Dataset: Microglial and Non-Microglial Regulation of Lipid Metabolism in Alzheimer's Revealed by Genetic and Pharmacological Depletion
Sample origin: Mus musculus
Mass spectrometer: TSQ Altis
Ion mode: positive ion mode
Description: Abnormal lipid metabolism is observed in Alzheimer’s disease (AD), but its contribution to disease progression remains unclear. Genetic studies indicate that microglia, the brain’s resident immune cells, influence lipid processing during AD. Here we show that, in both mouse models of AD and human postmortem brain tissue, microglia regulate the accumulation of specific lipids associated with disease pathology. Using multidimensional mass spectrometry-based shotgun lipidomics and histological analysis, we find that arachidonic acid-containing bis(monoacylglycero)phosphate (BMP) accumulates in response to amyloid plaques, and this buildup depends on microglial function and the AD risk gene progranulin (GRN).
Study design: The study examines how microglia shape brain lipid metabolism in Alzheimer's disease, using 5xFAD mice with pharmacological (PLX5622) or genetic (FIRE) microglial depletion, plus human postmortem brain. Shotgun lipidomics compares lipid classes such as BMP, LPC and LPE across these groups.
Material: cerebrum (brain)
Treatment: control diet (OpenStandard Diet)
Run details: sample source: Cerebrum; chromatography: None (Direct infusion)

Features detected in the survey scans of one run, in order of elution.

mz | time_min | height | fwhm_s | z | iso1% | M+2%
977.4 | 6.81 | 2.5e5 | 8 | - | - | -
982.3 | 6.81 | 2.0e5 | 14 | - | - | -
926.3 | 6.81 | 1.6e5 | 7 | - | - | -
939.9 | 6.83 | 3.0e5 | 18 | - | - | -
970.2 | 6.83 | 2.7e5 | 9 | - | - | -
620.9 | 6.83 | 2.4e5 | 8 | - | - | -
714.8 | 6.83 | 2.3e5 | 6 | - | - | -
936.6 | 6.84 | 2.8e5 | 6 | - | - | -
911.3 | 6.85 | 2.8e5 | 10 | - | - | -
908.3 | 6.85 | 2.5e5 | 12 | - | - | -
931.4 | 6.85 | 2.4e5 | 5 | - | - | -
956.0 | 6.85 | 2.2e5 | 10 | - | - | -
913.6 | 6.87 | 6.0e5 | 8 | - | - | -
778.4 | 6.87 | 3.8e5 | 6 | - | - | -
691.7 | 6.87 | 3.7e5 | 8 | - | - | -
845.4 | 6.87 | 3.6e5 | 8 | - | - | -
638.5 | 6.87 | 2.8e5 | 15 | - | - | -
914.2 | 6.91 | 3.0e5 | 6 | - | - | -
985.4 | 6.91 | 2.9e5 | 11 | - | - | -
966.4 | 6.91 | 2.2e5 | 14 | - | - | -
